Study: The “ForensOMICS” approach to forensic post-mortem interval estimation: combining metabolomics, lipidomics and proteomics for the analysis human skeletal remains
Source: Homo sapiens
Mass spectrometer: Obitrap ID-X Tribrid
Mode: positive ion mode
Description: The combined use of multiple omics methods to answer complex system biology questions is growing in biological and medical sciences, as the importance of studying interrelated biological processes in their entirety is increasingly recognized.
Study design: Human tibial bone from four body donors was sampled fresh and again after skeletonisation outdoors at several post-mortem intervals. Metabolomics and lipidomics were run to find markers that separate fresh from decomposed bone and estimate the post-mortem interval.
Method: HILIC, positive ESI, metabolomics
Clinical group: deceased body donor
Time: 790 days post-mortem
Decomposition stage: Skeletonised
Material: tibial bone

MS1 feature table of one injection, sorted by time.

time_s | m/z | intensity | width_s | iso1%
187 | 754.440 | 6.6e4 | 6 | -
187 | 327.165 | 6.5e4 | 5 | -
187 | 484.275 | 6.0e4 | 4 | -
187 | 199.071 | 5.8e4 | 3 | -
187 | 108.044 | 5.5e4 | 10 | -
187 | 171.112 | 5.5e4 | 5 | -
187 | 387.223 | 5.3e4 | 3 | -
187 | 399.186 | 5.2e4 | 4 | -
188 | 284.159 | 9.3e4 | 9 | -
188 | 158.081 | 6.7e4 | 8 | -
188 | 247.175 | 5.4e4 | 3 | -
188 | 306.105 | 1.3e5 | 4 | -
189 | 184.107 | 1.6e5 | 4 | -
189 | 173.460 | 1.5e5 | 7 | -
189 | 273.155 | 1.0e5 | 4 | -
189 | 202.118 | 9.7e4 | 4 | -
189 | 350.093 | 8.4e4 | 7 | -
189 | 201.975 | 6.9e4 | 7 | -
189 | 183.076 | 4.6e4 | 5 | -
189 | 627.100 | 4.4e4 | 8 | -
189 | 204.134 | 3.0e5 | 4 | -
189 | 115.086 | 2.0e5 | 4 | -
189 | 408.251 | 1.0e5 | 7 | 48
189 | 464.372 | 6.4e4 | 3 | -
189 | 393.311 | 6.4e4 | 4 | -
189 | 668.981 | 6.0e4 | 40 | -
189 | 142.049 | 5.2e4 | 4 | -
189 | 405.238 | 4.4e4 | 4 | -
190 | 299.171 | 2.4e5 | 4 | -
190 | 383.228 | 7.8e4 | 5 | -
190 | 269.123 | 7.6e4 | 4 | -
190 | 452.778 | 7.1e4 | 3 | -
190 | 173.463 | 7.0e4 | 14 | -
190 | 315.165 | 6.4e4 | 3 | -
190 | 222.148 | 6.3e4 | 10 | -
190 | 265.129 | 6.3e4 | 3 | -
190 | 314.170 | 2.1e5 | 8 | 19
190 | 122.096 | 1.1e5 | 4 | -
190 | 287.111 | 5.6e4 | 4 | -
190 | 372.075 | 5.5e4 | 5 | -
190 | 474.791 | 4.5e4 | 8 | -
191 | 302.134 | 3.2e5 | 4 | -
191 | 324.116 | 2.7e5 | 4 | -
191 | 430.264 | 1.7e5 | 6 | -
191 | 474.290 | 1.6e5 | 6 | -
191 | 336.152 | 1.4e5 | 8 | -
191 | 240.133 | 1.3e5 | 6 | -
191 | 539.382 | 1.2e5 | 9 | -
191 | 347.192 | 1.1e5 | 4 | -
191 | 213.170 | 1.1e5 | 3 | -
191 | 682.997 | 1.1e5 | 21 | -
191 | 239.138 | 1.0e5 | 4 | -
191 | 359.228 | 1.0e5 | 4 | -
191 | 287.170 | 9.2e4 | 7 | -
191 | 607.762 | 8.8e4 | 6 | -
191 | 152.106 | 7.6e4 | 4 | -
191 | 651.454 | 7.4e4 | 22 | -
191 | 130.133 | 6.4e4 | 4 | -
191 | 646.968 | 6.4e4 | 11 | -
191 | 269.159 | 5.6e4 | 6 | -
191 | 371.192 | 5.0e4 | 9 | -
191 | 360.187 | 4.7e4 | 3 | -
191 | 125.107 | 4.7e4 | 7 | -
191 | 760.461 | 4.5e4 | 30 | -
192 | 548.392 | 2.0e5 | 93 | -
192 | 452.277 | 9.5e4 | 5 | -
192 | 100.075 | 8.8e4 | 7 | -
192 | 128.070 | 2.2e5 | 5 | -
192 | 496.303 | 1.4e5 | 5 | 37
192 | 127.050 | 1.2e5 | 4 | -
192 | 211.143 | 7.9e4 | 4 | -
192 | 373.139 | 5.9e4 | 2 | -
192 | 438.234 | 5.8e4 | 14 | -
192 | 286.175 | 5.5e4 | 7 | -
193 | 518.316 | 9.0e4 | 7 | -
193 | 540.329 | 7.2e4 | 7 | -
193 | 690.994 | 5.5e4 | 15 | -
193 | 833.636 | 5.0e4 | 63 | -
193 | 363.162 | 2.1e5 | 5 | -
193 | 407.189 | 2.0e5 | 3 | -
193 | 385.208 | 2.0e5 | 8 | -
193 | 858.098 | 1.6e5 | 32 | 23
193 | 386.239 | 1.2e5 | 6 | -
193 | 288.155 | 1.1e5 | 7 | -
193 | 877.662 | 5.9e4 | 11 | -
193 | 406.206 | 5.4e4 | 10 | -
193 | 820.509 | 5.2e4 | 5 | -
193 | 393.210 | 4.8e4 | 4 | -
194 | 341.180 | 1.5e5 | 6 | -
194 | 328.149 | 8.7e4 | 5 | -
194 | 636.444 | 5.9e4 | 13 | -
194 | 350.132 | 5.8e4 | 5 | -
194 | 128.143 | 2.1e5 | 5 | -
194 | 352.231 | 2.0e5 | 4 | -
194 | 270.217 | 1.6e5 | 5 | -
194 | 410.170 | 1.6e5 | 5 | 30
194 | 227.211 | 1.2e5 | 4 | -
194 | 280.103 | 7.2e4 | 4 | -
194 | 518.817 | 7.1e4 | 5 | -
194 | 562.342 | 6.7e4 | 8 | -
194 | 187.107 | 5.2e4 | 4 | -
194 | 295.176 | 5.2e4 | 5 | -
195 | 260.117 | 4.9e4 | 4 | -
195 | 815.076 | 4.5e4 | 5 | -
195 | 228.134 | 2.6e5 | 5 | 14
195 | 211.107 | 2.5e5 | 5 | -
195 | 564.265 | 1.8e5 | 5 | 30
195 | 183.112 | 5.7e4 | 7 | -
195 | 398.239 | 4.9e4 | 5 | -
196 | 140.070 | 1.2e5 | 5 | -
196 | 463.227 | 7.3e4 | 3 | -
196 | 425.310 | 6.1e4 | 13 | -
196 | 316.284 | 5.2e4 | 3 | -
196 | 392.192 | 5.1e4 | 3 | -
196 | 295.226 | 4.7e4 | 3 | -
196 | 144.138 | 4.6e4 | 3 | -
197 | 259.176 | 2.9e5 | 5 | 11
197 | 196.107 | 1.5e5 | 4 | -
197 | 252.074 | 1.4e5 | 5 | -
197 | 475.218 | 9.5e4 | 5 | -
197 | 584.355 | 6.7e4 | 8 | -
197 | 112.075 | 5.6e4 | 5 | -
197 | 272.171 | 4.7e4 | 5 | -
197 | 297.154 | 2.2e5 | 6 | 18
197 | 314.180 | 1.8e5 | 6 | -
197 | 342.212 | 1.0e5 | 6 | -
197 | 613.354 | 4.9e4 | 8 | -
198 | 338.131 | 1.6e5 | 5 | -
198 | 178.072 | 1.4e5 | 4 | -
198 | 436.179 | 1.1e5 | 3 | -
198 | 569.067 | 4.8e4 | 10 | -
198 | 241.129 | 4.8e4 | 21 | -
198 | 319.135 | 2.8e5 | 6 | -
198 | 316.149 | 1.2e5 | 5 | -
198 | 299.170 | 9.8e4 | 6 | -
198 | 308.157 | 8.0e4 | 4 | -
198 | 414.198 | 7.1e4 | 5 | -
198 | 238.118 | 4.6e4 | 4 | -
199 | 224.100 | 1.3e5 | 5 | -
199 | 243.181 | 9.9e4 | 4 | -
199 | 540.445 | 6.4e4 | 46 | -
199 | 328.126 | 6.3e4 | 5 | -
199 | 606.368 | 6.0e4 | 9 | 65
199 | 198.123 | 5.6e4 | 5 | -
199 | 264.095 | 5.2e4 | 5 | -
199 | 131.081 | 4.9e4 | 5 | -
200 | 329.109 | 4.7e4 | 6 | -
200 | 248.100 | 5.7e4 | 5 | -
200 | 157.097 | 5.6e4 | 7 | -
201 | 321.152 | 1.6e5 | 5 | -
201 | 162.054 | 1.1e5 | 4 | -
201 | 148.112 | 9.3e4 | 5 | -
201 | 865.594 | 8.9e4 | 8 | -
201 | 282.144 | 8.6e4 | 5 | -
201 | 306.144 | 7.8e4 | 6 | -
201 | 283.143 | 7.5e4 | 4 | -
201 | 389.257 | 7.2e4 | 32 | -
201 | 357.224 | 6.9e4 | 4 | -
201 | 190.097 | 5.9e4 | 3 | -
201 | 173.462 | 5.9e4 | 5 | -
201 | 672.408 | 5.7e4 | 8 | -
201 | 226.118 | 4.9e4 | 6 | -
201 | 650.394 | 4.6e4 | 4 | -
201 | 627.434 | 4.4e4 | 5 | -
201 | 276.107 | 2.3e5 | 5 | -
201 | 298.089 | 1.7e5 | 4 | -
201 | 146.117 | 1.1e5 | 4 | -
201 | 240.231 | 6.8e4 | 5 | -
201 | 270.154 | 6.6e4 | 5 | -
201 | 186.075 | 5.3e4 | 6 | -
201 | 496.275 | 4.6e4 | 6 | -
202 | 156.113 | 1.1e5 | 5 | -
202 | 321.165 | 6.6e4 | 4 | -
202 | 173.460 | 6.1e4 | 9 | -
202 | 142.122 | 1.7e5 | 5 | -
202 | 128.070 | 6.3e4 | 5 | -
202 | 377.143 | 5.6e4 | 5 | -
202 | 309.153 | 5.1e4 | 5 | -
202 | 641.775 | 5.0e4 | 5 | -
202 | 340.186 | 4.8e4 | 11 | -
202 | 222.148 | 4.7e4 | 5 | -
203 | 455.260 | 8.6e4 | 7 | -
203 | 225.084 | 5.6e4 | 6 | -
204 | 231.083 | 2.8e5 | 5 | -
204 | 397.207 | 1.2e5 | 6 | -
204 | 355.160 | 8.2e4 | 6 | -
204 | 419.190 | 5.5e4 | 5 | -
204 | 183.091 | 1.4e5 | 5 | -
204 | 102.127 | 1.3e5 | 5 | -
204 | 185.091 | 1.2e5 | 14 | -
204 | 209.101 | 9.0e4 | 5 | -
204 | 254.159 | 8.6e4 | 5 | -
204 | 384.224 | 8.1e4 | 6 | -
204 | 458.260 | 6.6e4 | 6 | -
204 | 252.095 | 5.4e4 | 8 | -
204 | 406.205 | 5.0e4 | 7 | -
204 | 655.078 | 4.9e4 | 8 | -
204 | 641.537 | 4.7e4 | 31 | -
205 | 115.086 | 1.2e5 | 5 | -
205 | 268.089 | 8.8e4 | 5 | -
205 | 246.108 | 5.1e4 | 4 | -
205 | 286.186 | 4.4e4 | 4 | -
205 | 228.133 | 2.2e5 | 5 | -
205 | 250.115 | 1.3e5 | 6 | -
205 | 137.107 | 5.0e4 | 5 | -
207 | 118.122 | 2.6e5 | 2 | -
207 | 151.122 | 6.3e4 | 4 | -
207 | 231.170 | 5.8e4 | 6 | -
207 | 272.160 | 2.3e5 | 5 | -
207 | 328.149 | 1.6e5 | 6 | -
207 | 373.208 | 9.5e4 | 6 | -
207 | 255.133 | 8.1e4 | 5 | -
207 | 144.101 | 6.2e4 | 6 | -
207 | 174.054 | 5.7e4 | 5 | -
207 | 360.216 | 5.5e4 | 9 | -
208 | 294.142 | 1.8e5 | 5 | 15
208 | 131.081 | 1.0e5 | 5 | -
208 | 167.081 | 9.8e4 | 5 | -
208 | 139.086 | 9.6e4 | 6 | -
208 | 266.111 | 8.1e4 | 12 | -
208 | 184.107 | 7.9e4 | 7 | -
208 | 238.118 | 4.9e4 | 6 | -
208 | 153.063 | 9.2e4 | 5 | -
208 | 171.076 | 8.0e4 | 5 | -
208 | 350.132 | 6.0e4 | 6 | -
208 | 554.831 | 5.7e4 | 4 | -
208 | 498.255 | 4.8e4 | 4 | -
209 | 229.098 | 2.1e5 | 4 | -
209 | 251.080 | 9.8e4 | 3 | -
209 | 265.117 | 8.8e4 | 5 | -
209 | 114.054 | 8.7e4 | 6 | -
209 | 655.879 | 7.6e4 | 4 | -
209 | 287.099 | 6.0e4 | 3 | -
209 | 246.977 | 5.6e4 | 4 | -
209 | 228.102 | 5.4e4 | 2 | -
209 | 185.128 | 4.4e4 | 12 | -
210 | 102.055 | 3.2e5 | 4 | -
210 | 213.123 | 2.1e5 | 11 | -
210 | 324.116 | 1.5e5 | 4 | -
210 | 453.343 | 9.0e4 | 6 | -
210 | 866.095 | 8.6e4 | 5 | -
210 | 287.159 | 8.4e4 | 5 | -
210 | 612.759 | 7.0e4 | 4 | -
210 | 651.119 | 6.3e4 | 31 | -
210 | 393.210 | 5.0e4 | 8 | -
210 | 129.102 | 5.0e4 | 6 | -
210 | 555.312 | 4.7e4 | 7 | -
210 | 412.218 | 4.7e4 | 9 | -
210 | 757.033 | 4.6e4 | 22 | -
210 | 282.144 | 2.3e5 | 5 | -
210 | 302.134 | 1.9e5 | 5 | -
210 | 526.329 | 1.5e5 | 6 | 32
211 | 528.312 | 1.0e5 | 6 | -
211 | 227.102 | 8.7e4 | 6 | -
211 | 254.149 | 7.7e4 | 5 | -
211 | 311.134 | 6.5e4 | 4 | -
211 | 393.176 | 4.9e4 | 6 | -
211 | 343.160 | 6.0e4 | 7 | -
213 | 273.155 | 1.2e5 | 7 | -
213 | 524.707 | 1.0e5 | 3 | -
213 | 314.170 | 9.8e4 | 12 | -
213 | 318.212 | 6.1e4 | 6 | -
213 | 134.096 | 5.9e4 | 6 | -
213 | 170.128 | 5.2e4 | 4 | -
213 | 386.239 | 5.2e4 | 6 | -
213 | 539.717 | 5.2e4 | 14 | -
213 | 425.310 | 4.5e4 | 25 | -
214 | 295.137 | 2.6e5 | 7 | 13
214 | 140.070 | 8.3e4 | 11 | -
214 | 173.462 | 7.7e4 | 5 | -
214 | 138.091 | 5.4e4 | 6 | -
214 | 279.158 | 4.8e4 | 15 | -
214 | 442.265 | 4.5e4 | 5 | -
215 | 879.609 | 1.4e5 | 12 | 101
215 | 865.594 | 8.4e4 | 5 | 32
215 | 965.715 | 8.2e4 | 3 | -
215 | 524.373 | 7.0e4 | 18 | -
215 | 923.636 | 6.9e4 | 27 | -
215 | 804.487 | 6.2e4 | 41 | -
215 | 399.223 | 6.1e4 | 10 | -
215 | 199.107 | 6.0e4 | 10 | -
215 | 666.129 | 5.9e4 | 13 | -
215 | 179.969 | 4.8e4 | 4 | -
215 | 492.376 | 4.6e4 | 12 | -
215 | 818.646 | 4.4e4 | 5 | -
215 | 732.458 | 4.4e4 | 6 | -
215 | 116.106 | 1.9e5 | 4 | -
215 | 229.165 | 4.4e4 | 6 | -
216 | 187.057 | 1.3e5 | 6 | -
216 | 192.124 | 4.6e4 | 4 | -
216 | 398.203 | 4.6e4 | 4 | -
217 | 215.102 | 1.5e5 | 5 | -
217 | 597.749 | 5.7e4 | 16 | -
217 | 197.091 | 5.4e4 | 8 | -
217 | 373.171 | 4.8e4 | 6 | -
217 | 458.224 | 4.8e4 | 6 | -
217 | 329.181 | 4.7e4 | 6 | -
217 | 550.919 | 4.6e4 | 9 | -
217 | 183.112 | 4.6e4 | 9 | -
217 | 237.084 | 1.6e5 | 5 | -
217 | 451.179 | 4.8e4 | 3 | -
217 | 150.058 | 4.4e4 | 4 | -
218 | 251.099 | 1.5e5 | 5 | -
218 | 512.414 | 1.1e5 | 5 | -
218 | 357.224 | 6.9e4 | 6 | -
218 | 611.386 | 6.6e4 | 6 | -
218 | 946.149 | 6.3e4 | 6 | -
218 | 233.128 | 5.9e4 | 4 | -
218 | 651.788 | 5.7e4 | 9 | -
218 | 321.116 | 5.6e4 | 5 | -
218 | 519.041 | 4.9e4 | 9 | -
218 | 626.062 | 4.7e4 | 9 | -
218 | 328.266 | 4.6e4 | 47 | -
218 | 628.382 | 4.6e4 | 11 | -
218 | 229.117 | 1.9e5 | 6 | -
218 | 281.123 | 1.3e5 | 4 | -
219 | 524.314 | 3.0e5 | 6 | 26
219 | 226.068 | 1.8e5 | 6 | -
219 | 299.170 | 1.6e5 | 7 | -
219 | 213.123 | 1.6e5 | 6 | -
219 | 186.075 | 1.3e5 | 7 | -
219 | 290.110 | 1.1e5 | 5 | -
219 | 513.816 | 1.0e5 | 5 | -
219 | 289.186 | 8.7e4 | 4 | -
219 | 225.123 | 8.6e4 | 7 | -
219 | 573.849 | 8.3e4 | 3 | -
219 | 281.160 | 5.5e4 | 6 | -
219 | 596.711 | 5.5e4 | 3 | -
219 | 569.067 | 5.3e4 | 13 | -
219 | 247.172 | 4.7e4 | 6 | -
220 | 321.152 | 1.4e5 | 6 | -
220 | 322.136 | 1.3e5 | 6 | -
220 | 268.128 | 1.1e5 | 7 | -
220 | 197.128 | 6.2e4 | 6 | -
221 | 300.154 | 2.1e5 | 7 | -
221 | 188.127 | 1.3e5 | 6 | -
221 | 172.096 | 6.4e4 | 5 | -
221 | 337.149 | 5.4e4 | 11 | -
223 | 242.113 | 1.2e5 | 29 | -
223 | 285.155 | 1.1e5 | 6 | -
223 | 307.137 | 6.1e4 | 7 | -
223 | 349.183 | 6.0e4 | 8 | -
223 | 206.174 | 4.4e4 | 5 | -
224 | 252.095 | 1.2e5 | 5 | -
224 | 308.121 | 7.9e4 | 5 | -
224 | 217.154 | 5.6e4 | 5 | -
225 | 141.065 | 2.9e5 | 4 | -
225 | 114.102 | 1.9e5 | 5 | -
225 | 244.128 | 1.1e5 | 5 | -
225 | 128.070 | 1.0e5 | 4 | -
225 | 240.133 | 9.4e4 | 9 | -
225 | 286.139 | 8.3e4 | 5 | -
225 | 254.112 | 8.2e4 | 6 | -
225 | 175.120 | 7.9e4 | 4 | -
225 | 115.075 | 7.6e4 | 4 | -
225 | 269.112 | 7.4e4 | 5 | -
225 | 385.208 | 6.9e4 | 6 | -
225 | 688.433 | 6.3e4 | 6 | -
225 | 210.080 | 5.8e4 | 4 | -
225 | 379.248 | 4.9e4 | 17 | -
225 | 310.137 | 4.8e4 | 11 | -
225 | 134.096 | 4.5e4 | 5 | -
226 | 169.133 | 7.8e4 | 11 | -
226 | 122.096 | 4.4e4 | 4 | -
226 | 135.091 | 1.1e5 | 5 | -
226 | 105.069 | 7.8e4 | 5 | -
226 | 249.084 | 6.3e4 | 8 | -
226 | 279.105 | 6.2e4 | 4 | -
226 | 336.152 | 4.4e4 | 6 | -
227 | 227.102 | 5.6e4 | 15 | -
229 | 667.307 | 4.8e4 | 5 | -
229 | 220.061 | 6.6e4 | 5 | -
229 | 470.260 | 4.7e4 | 9 | -
229 | 902.625 | 4.6e4 | 12 | -
230 | 166.097 | 2.0e5 | 5 | -
230 | 186.123 | 1.1e5 | 4 | -
230 | 293.243 | 1.0e5 | 5 | -
231 | 204.159 | 7.0e4 | 6 | -
232 | 144.101 | 6.0e4 | 6 | -
233 | 142.097 | 7.7e4 | 6 | -
233 | 309.152 | 1.1e5 | 6 | -
234 | 506.260 | 1.3e5 | 6 | 26
234 | 270.144 | 9.2e4 | 7 | -
234 | 113.107 | 8.7e4 | 7 | -
234 | 287.170 | 7.7e4 | 5 | -
234 | 346.277 | 6.4e4 | 5 | -
234 | 455.260 | 5.5e4 | 6 | -
235 | 226.118 | 3.1e5 | 9 | 10
235 | 244.128 | 2.4e5 | 5 | -
235 | 370.208 | 2.3e5 | 9 | -
235 | 860.664 | 1.9e5 | 22 | -
235 | 709.443 | 1.9e5 | 10 | -
235 | 836.085 | 1.8e5 | 24 | -
235 | 523.334 | 1.5e5 | 3 | -
235 | 652.409 | 1.5e5 | 12 | -
235 | 433.283 | 1.4e5 | 2 | -
235 | 843.580 | 1.1e5 | 5 | -
235 | 185.091 | 9.4e4 | 10 | -
235 | 583.074 | 9.2e4 | 6 | -
235 | 371.227 | 8.7e4 | 10 | -
